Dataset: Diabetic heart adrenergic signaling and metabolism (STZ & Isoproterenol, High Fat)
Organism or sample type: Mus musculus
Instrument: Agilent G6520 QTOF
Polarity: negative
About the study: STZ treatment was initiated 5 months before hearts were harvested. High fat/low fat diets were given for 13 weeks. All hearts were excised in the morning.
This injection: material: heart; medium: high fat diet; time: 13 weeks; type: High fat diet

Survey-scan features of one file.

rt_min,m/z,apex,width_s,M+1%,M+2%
9.57,472.975,1.0e3,18,-,-
9.57,597.987,1.0e3,14,-,-
9.57,469.928,9.8e2,7,-,-
9.57,512.967,9.4e2,29,-,-
9.57,204.052,8.2e2,6,-,-
9.58,282.947,1.8e3,18,-,-
9.58,820.525,1.7e3,10,-,-
9.58,322.938,1.6e3,17,-,-
9.58,520.984,1.1e3,17,-,-
9.58,373.979,1.0e3,8,-,-
9.58,560.972,8.4e2,12,-,-
9.58,270.929,8.1e2,5,-,-
9.60,405.137,2.7e3,55,33,-
9.60,378.956,2.1e3,18,-,-
9.60,328.955,1.2e3,9,-,-
9.60,418.948,1.1e3,16,-,-
9.60,289.913,1.0e3,7,-,-
9.60,138.048,9.2e2,23,-,-
9.62,330.952,3.9e3,24,-,-
9.62,370.943,1.9e3,24,-,-
9.62,807.955,1.2e3,25,-,-
9.62,872.530,1.1e3,9,-,-
9.62,390.903,1.0e3,13,-,-
9.62,431.938,1.0e3,16,-,-
9.62,446.862,8.8e2,33,-,-
9.63,332.949,1.3e3,14,-,-
9.63,429.940,1.2e3,22,-,-
9.63,229.961,1.1e3,23,-,-
9.63,372.941,9.7e2,13,-,-
9.63,256.222,9.5e2,33,-,-
9.63,428.896,9.1e2,14,-,-
9.65,829.479,1.3e3,45,-,-
9.65,896.559,1.2e3,52,-,-
9.65,428.900,9.9e2,17,-,-
9.67,965.967,1.8e3,78,30,-
9.67,436.914,1.7e3,17,-,-
9.67,335.922,1.6e3,21,-,-
9.67,806.456,9.7e2,41,-,-
9.67,496.870,8.1e2,12,-,-
9.68,393.880,1.4e3,23,-,-
9.68,476.904,1.0e3,20,-,-
9.68,832.542,9.5e2,57,-,-
9.68,494.875,9.5e2,4,-,-
9.68,375.912,9.1e2,15,-,-
9.70,228.920,4.0e3,20,-,-
9.70,164.969,1.9e3,24,-,-
9.70,246.965,1.8e3,36,-,-
9.70,204.959,1.7e3,25,-,-
9.70,180.996,1.6e3,23,-,-
9.70,400.852,1.2e3,23,-,-
9.70,546.258,9.0e2,13,-,-
9.70,544.246,8.7e2,14,-,-
9.72,248.883,1.7e3,23,-,-
9.72,347.875,1.5e3,15,-,-
9.72,864.543,1.3e3,43,-,-
9.72,410.805,1.1e3,7,-,-
9.72,156.947,1.1e3,31,-,-
9.72,465.101,9.8e2,15,-,-
9.72,395.883,9.8e2,15,-,-
9.72,958.559,9.1e2,17,-,-
9.73,329.915,1.3e3,17,-,-
9.73,541.115,1.0e3,21,-,-
9.73,344.837,9.5e2,24,-,-
9.73,337.926,8.6e2,7,-,-
9.73,830.477,8.1e2,11,-,-
9.75,287.917,2.5e3,24,-,-
9.75,524.277,2.4e3,19,35,-
9.75,294.889,2.3e3,20,-,-
9.75,272.073,1.7e3,18,-,-
9.75,269.952,1.6e3,20,-,-
9.75,198.952,1.5e3,36,-,-
9.75,769.467,1.5e3,27,61,-
9.75,334.881,1.5e3,17,-,-
9.75,182.913,1.3e3,24,-,-
9.75,765.499,8.9e2,51,-,-
9.75,453.842,8.6e2,6,-,-
9.75,830.490,8.5e2,27,-,-
9.75,872.515,8.5e2,9,-,-
9.77,327.907,1.8e3,22,-,-
9.77,345.874,1.5e3,19,-,-
9.77,846.489,1.2e3,35,-,-
9.77,429.106,1.2e3,27,-,-
9.77,387.870,1.1e3,11,-,-
9.77,98.945,9.5e2,27,-,-
9.77,204.902,9.4e2,20,-,-
9.77,392.837,8.3e2,9,-,-
9.78,116.960,3.2e3,52,-,-
9.78,162.951,2.3e3,22,-,-
9.78,304.842,2.1e3,23,-,-
9.78,352.846,2.0e3,14,-,-
9.78,231.970,1.7e3,15,-,-
9.78,208.010,1.6e3,20,-,-
9.78,289.921,1.5e3,20,-,-
9.78,306.841,1.2e3,20,-,-
9.78,82.022,1.2e3,18,-,-
9.78,222.919,1.2e3,23,-,-
9.78,410.803,1.1e3,14,-,-
9.78,599.208,1.0e3,50,-,-
9.78,94.974,8.5e2,27,-,-
9.80,240.870,1.6e3,29,-,-
9.81,176.973,3.2e3,39,-,-
9.81,180.917,3.0e3,27,-,-
9.81,286.878,2.4e3,20,-,-
9.81,272.077,1.3e3,9,-,-
9.81,231.048,1.2e3,15,-,-
9.81,154.936,1.1e3,42,-,-
9.81,138.934,9.1e2,26,-,-
9.81,392.843,8.6e2,8,-,-
9.83,165.999,1.6e3,18,-,-
9.83,248.960,1.0e3,36,-,-
9.83,258.978,1.0e3,20,-,-
9.83,142.011,9.6e2,46,-,-
9.83,807.454,8.2e2,27,-,-
9.85,270.932,1.2e3,14,-,-
9.85,258.981,1.1e3,14,-,-
9.85,288.875,8.9e2,8,-,-
9.86,269.958,1.3e3,5,-,-
9.86,251.019,1.1e3,18,-,-
9.86,765.496,9.3e2,9,-,-
9.86,285.084,9.2e2,12,-,-
9.86,406.139,8.4e2,13,-,-
9.88,183.955,3.8e3,30,-,-
9.88,161.984,2.8e3,21,-,-
9.88,347.878,1.3e3,10,-,-
9.88,223.955,1.0e3,24,-,-
9.90,177.031,1.0e3,24,-,-
9.90,316.935,9.6e2,11,-,-
9.90,281.073,8.8e2,5,-,-
9.91,238.873,2.2e3,30,-,-
9.91,301.045,1.2e3,27,-,-
9.91,186.028,1.2e3,22,-,-
9.91,345.878,1.2e3,8,-,-
9.91,258.055,1.2e3,17,-,-
9.91,132.038,9.2e2,13,-,-
9.91,216.024,8.5e2,16,-,-
9.93,74.019,2.1e3,21,-,-
9.93,200.878,1.8e3,37,-,-
9.93,210.976,1.6e3,15,-,-
9.93,362.800,8.6e2,26,-,-
9.95,207.058,3.0e3,43,-,-
9.95,260.833,8.9e2,23,-,-
9.95,154.165,8.2e2,8,-,-
9.96,233.991,1.4e3,22,-,-
9.96,278.029,1.1e3,23,-,-
9.96,405.834,8.9e2,25,-,-
9.98,258.835,2.5e3,28,-,-
9.98,308.082,9.6e2,15,-,-
9.98,469.081,8.8e2,16,-,-
9.98,331.095,8.1e2,24,-,-
10.00,325.092,3.7e3,30,16,-
10.00,198.881,2.9e3,36,-,-
10.00,256.838,2.7e3,30,-,-
10.00,598.473,2.5e3,34,-,-
10.01,248.958,1.2e3,18,-,-
10.03,137.027,1.9e3,35,-,-
10.03,239.913,9.4e2,18,-,-
10.03,364.860,8.4e2,20,-,-
10.05,190.991,1.9e3,23,-,-
10.05,270.986,1.0e3,10,-,-
10.05,241.913,8.0e2,10,-,-
10.06,214.013,2.4e3,14,-,-
10.06,132.911,1.1e3,6,-,-
10.06,314.795,8.8e2,22,-,-
10.08,114.013,4.3e3,25,-,-
10.08,847.484,1.1e3,15,-,-
10.08,807.448,1.1e3,13,-,-
10.08,239.911,9.4e2,22,-,-
10.08,285.081,8.4e2,12,-,-
10.10,629.523,1.1e3,50,-,-
10.10,316.792,1.1e3,19,-,-
10.11,797.508,3.1e3,32,-,-
10.11,846.504,2.0e3,8,-,-
10.11,355.826,1.2e3,23,-,-
10.11,630.519,1.1e3,70,-,-
10.13,274.038,1.1e3,17,-,-
10.13,95.018,9.2e2,20,-,-
10.15,110.065,2.5e3,29,-,-
10.15,635.185,1.3e3,73,-,-
10.16,765.512,1.7e3,17,-,-
10.16,805.450,1.4e3,63,-,-
10.16,248.826,1.2e3,33,-,-
10.16,821.441,1.2e3,25,-,-
10.16,721.475,1.1e3,30,-,-
10.16,885.505,9.3e2,42,-,-
10.18,798.509,1.6e3,31,64,-
10.18,132.911,1.2e3,24,-,-
10.18,269.963,1.2e3,23,-,-
10.18,872.530,1.1e3,25,-,-
10.18,152.929,8.4e2,37,-,-
10.20,357.823,1.7e3,28,-,-
10.20,252.819,1.0e3,21,-,-
10.20,359.820,8.5e2,31,-,-
10.21,834.493,1.8e3,34,37,-
10.21,250.822,1.4e3,33,-,-
10.21,852.477,1.2e3,25,-,-
10.21,851.465,1.2e3,28,-,-
10.23,235.027,3.1e3,18,-,-
10.23,360.108,2.2e3,11,-,-
10.23,822.441,1.4e3,29,-,-
10.23,345.076,1.2e3,14,-,-
10.23,806.454,1.1e3,17,-,-
10.25,860.507,2.9e3,35,-,-
10.25,421.208,2.3e3,36,-,-
10.25,136.884,2.0e3,32,-,-
10.26,325.018,1.4e3,30,-,-
10.26,630.517,8.6e2,18,-,-
10.26,791.519,8.1e2,30,-,-
10.28,628.520,2.2e3,85,-,-
10.28,807.452,9.8e2,15,-,-
10.28,776.512,9.6e2,32,-,-
10.30,833.490,3.2e3,33,-,-
10.30,984.445,1.1e3,26,-,-
10.30,847.499,1.1e3,15,-,-
10.31,94.919,4.5e3,30,-,-
10.31,926.489,2.8e3,24,-,-
10.31,214.023,1.9e3,9,-,-
10.31,443.113,1.9e3,24,46,-
10.31,154.871,1.6e3,26,-,-
10.31,444.655,1.3e3,17,-,-
10.31,163.016,9.3e2,13,-,-
10.31,160.833,9.1e2,20,-,-
10.31,880.391,8.6e2,23,-,-
10.31,162.829,8.4e2,22,-,-
10.31,823.471,8.3e2,23,-,-
10.31,386.697,8.1e2,14,-,-
10.33,152.875,3.9e3,27,-,-
10.33,135.022,2.4e3,11,-,-
10.33,442.116,1.5e3,29,-,-
10.33,986.446,1.2e3,22,55,46
10.33,209.014,1.1e3,13,-,-
10.33,251.092,1.1e3,16,-,-
10.33,266.986,1.0e3,10,-,-
10.33,197.797,1.0e3,41,-,-
10.33,96.916,9.9e2,27,-,-
10.33,558.573,9.7e2,11,-,-
10.35,258.908,2.9e3,11,-,-
10.35,790.507,2.8e3,222,-,-
10.35,208.924,1.7e3,14,-,-
10.35,959.941,1.4e3,327,-,-
10.35,249.025,1.2e3,20,-,-
10.35,325.021,1.1e3,9,-,-
10.35,562.567,1.1e3,15,-,-
10.35,324.749,1.0e3,16,-,-
10.35,904.458,1.0e3,17,-,-
10.35,384.702,1.0e3,13,-,-
10.35,600.477,8.2e2,15,-,-
10.35,135.886,8.2e2,29,-,-
10.36,150.877,3.8e3,28,-,-
10.36,326.744,2.1e3,14,-,-
10.36,768.508,1.8e3,24,-,-
10.36,927.493,1.5e3,24,-,-
10.36,208.834,1.2e3,20,-,-
10.36,446.655,1.1e3,11,-,-
10.36,504.611,1.1e3,14,-,-
10.36,284.076,8.8e2,6,-,-
10.36,210.921,8.2e2,12,-,-
10.38,247.029,2.8e3,21,-,-
10.38,928.489,2.2e3,29,59,-
10.38,502.612,1.5e3,15,-,-
10.38,312.894,1.4e3,12,-,-
10.38,274.038,1.4e3,7,-,-
10.38,215.023,1.3e3,21,-,-
10.38,232.912,1.3e3,12,-,-
10.38,500.617,1.2e3,15,-,-
10.38,212.828,1.2e3,13,-,-
10.38,198.944,1.2e3,17,-,-
10.38,902.491,1.2e3,21,46,-
10.38,699.454,1.1e3,19,71,-
10.38,160.053,1.0e3,8,-,-
10.38,769.499,9.1e2,17,-,-
10.38,122.064,8.5e2,16,-,-
10.38,257.912,8.1e2,9,-,-
10.40,441.114,4.2e3,29,-,-
10.40,764.489,3.6e3,232,-,-
10.40,795.523,2.5e3,34,76,-
10.40,195.033,2.1e3,13,-,-
10.40,765.523,1.6e3,13,-,-
10.40,210.831,1.6e3,20,-,-
10.40,328.741,1.6e3,18,-,-
10.40,442.659,1.3e3,14,-,-
10.40,217.106,1.3e3,8,-,-
10.40,560.569,1.2e3,16,-,-
10.40,861.503,1.0e3,9,-,-
10.40,245.101,9.5e2,6,-,-
10.40,271.986,8.4e2,20,-,-
10.41,820.440,2.7e3,36,58,-
10.41,820.536,2.0e3,53,49,-
10.41,304.082,1.7e3,8,-,-
10.41,367.228,1.4e3,23,-,-
10.41,772.499,1.1e3,68,-,-
10.41,395.086,8.6e2,5,-,-
10.43,254.020,1.5e3,7,-,-
10.43,806.453,1.2e3,5,-,-
10.43,848.465,1.1e3,21,-,-
10.44,846.508,4.1e3,17,42,-
10.44,469.083,2.3e3,20,-,-
10.44,269.966,1.1e3,15,-,-
10.46,202.042,1.1e3,6,-,-
10.46,316.794,1.0e3,12,-,-
10.48,256.839,3.0e3,29,-,-
10.48,258.835,2.3e3,32,-,-
10.49,116.960,2.2e3,12,-,-
10.49,176.974,1.5e3,13,-,-
10.49,180.996,9.8e2,7,-,-
10.49,260.832,9.6e2,11,-,-
10.51,198.882,3.3e3,48,-,-
10.51,180.917,2.8e3,51,-,-
10.51,240.870,1.7e3,38,-,-
10.51,167.033,1.5e3,16,-,-
10.51,164.969,1.1e3,12,-,-
10.51,362.799,1.0e3,26,-,-
10.53,176.035,3.1e3,14,-,-
10.53,304.843,2.8e3,31,-,-
10.53,182.914,1.1e3,45,-,-
10.53,334.881,1.1e3,13,-,-
10.53,169.000,8.7e2,10,-,-
10.54,238.873,2.8e3,40,-,-
10.54,286.878,2.5e3,34,-,-
10.54,352.847,2.2e3,15,-,-
10.54,200.879,2.0e3,45,-,-
10.54,162.951,1.4e3,10,-,-
10.54,410.805,1.4e3,16,-,-
10.54,769.475,9.6e2,17,-,-
10.56,216.961,2.9e3,20,-,-
10.56,248.883,1.8e3,25,-,-
10.56,400.852,1.2e3,18,-,-
10.56,392.838,1.1e3,11,-,-
10.56,346.831,9.0e2,31,-,-
10.56,296.831,8.2e2,29,-,-
10.58,228.920,2.8e3,39,-,-
10.58,294.890,2.0e3,14,-,-
10.58,190.983,1.8e3,13,-,-
10.58,344.836,1.4e3,29,-,-
10.58,232.989,1.0e3,26,-,-
10.58,204.957,9.3e2,20,-,-
10.58,821.543,8.8e2,13,-,-
10.58,204.902,8.6e2,9,-,-
10.58,412.799,8.1e2,23,-,-
10.59,125.999,8.5e2,9,-,-
10.61,150.990,3.4e3,18,-,-
10.61,208.949,1.5e3,19,-,-
10.61,214.945,1.3e3,17,-,-
10.61,236.015,1.0e3,18,-,-
10.63,214.942,1.1e3,11,-,-
10.63,274.915,8.5e2,10,-,-
10.64,206.983,1.2e3,17,-,-
10.64,822.550,1.0e3,17,-,-
10.64,260.834,9.3e2,17,-,-
10.66,244.989,2.1e3,13,-,-
10.66,143.044,1.9e3,17,-,-
10.66,397.058,1.4e3,13,-,-
10.66,280.967,1.2e3,17,-,-
10.66,874.503,1.1e3,17,-,-
10.66,271.989,9.4e2,14,-,-
10.66,72.988,8.8e2,19,-,-
10.68,214.038,4.0e3,25,-,-
10.68,848.567,2.3e3,18,58,-
10.68,313.037,1.4e3,9,-,-
10.68,845.536,1.2e3,6,-,-
10.68,130.043,1.2e3,9,-,-
10.68,288.874,8.4e2,24,-,-
10.69,129.010,4.1e3,25,-,-
10.69,898.587,2.7e3,15,51,-
10.69,170.953,1.0e3,13,-,-
10.69,396.061,9.1e2,8,-,-
10.69,335.021,8.6e2,10,-,-
10.71,166.943,1.0e3,17,-,-
10.71,160.035,9.8e2,9,-,-
10.71,980.546,9.4e2,6,-,-
10.71,306.989,9.0e2,12,-,-
10.73,168.956,2.0e3,19,-,-
10.73,222.001,1.6e3,19,-,-
10.73,822.443,1.1e3,33,-,-
10.74,172.012,1.3e3,15,-,-
10.74,144.960,1.3e3,15,-,-
10.74,364.798,1.1e3,25,-,-
10.76,103.033,2.2e3,8,-,-
10.78,200.051,2.2e3,9,-,-
10.78,135.036,1.0e3,10,-,-
10.79,137.027,1.8e3,9,-,-
10.79,216.044,1.1e3,12,-,-
10.81,279.055,2.9e3,6,-,-
10.81,286.050,2.1e3,6,-,-
10.81,503.156,1.1e3,10,31,-
10.81,180.995,1.0e3,16,-,-
10.81,288.052,9.8e2,8,-,-
10.81,278.058,8.4e2,6,-,-
10.83,845.538,1.9e3,102,-,-
10.83,248.885,1.4e3,12,-,-
10.83,248.960,9.7e2,70,-,-
10.84,383.099,2.5e3,22,-,-
10.84,174.008,2.5e3,8,-,-
10.84,871.547,2.4e3,90,-,-
10.84,134.039,1.2e3,23,-,-
10.84,258.069,1.2e3,11,-,-
10.84,860.502,1.2e3,67,-,-
10.84,99.001,1.0e3,7,-,-
10.84,302.043,1.0e3,10,-,-
10.86,190.038,1.9e3,19,-,-
10.86,168.067,1.4e3,11,-,-
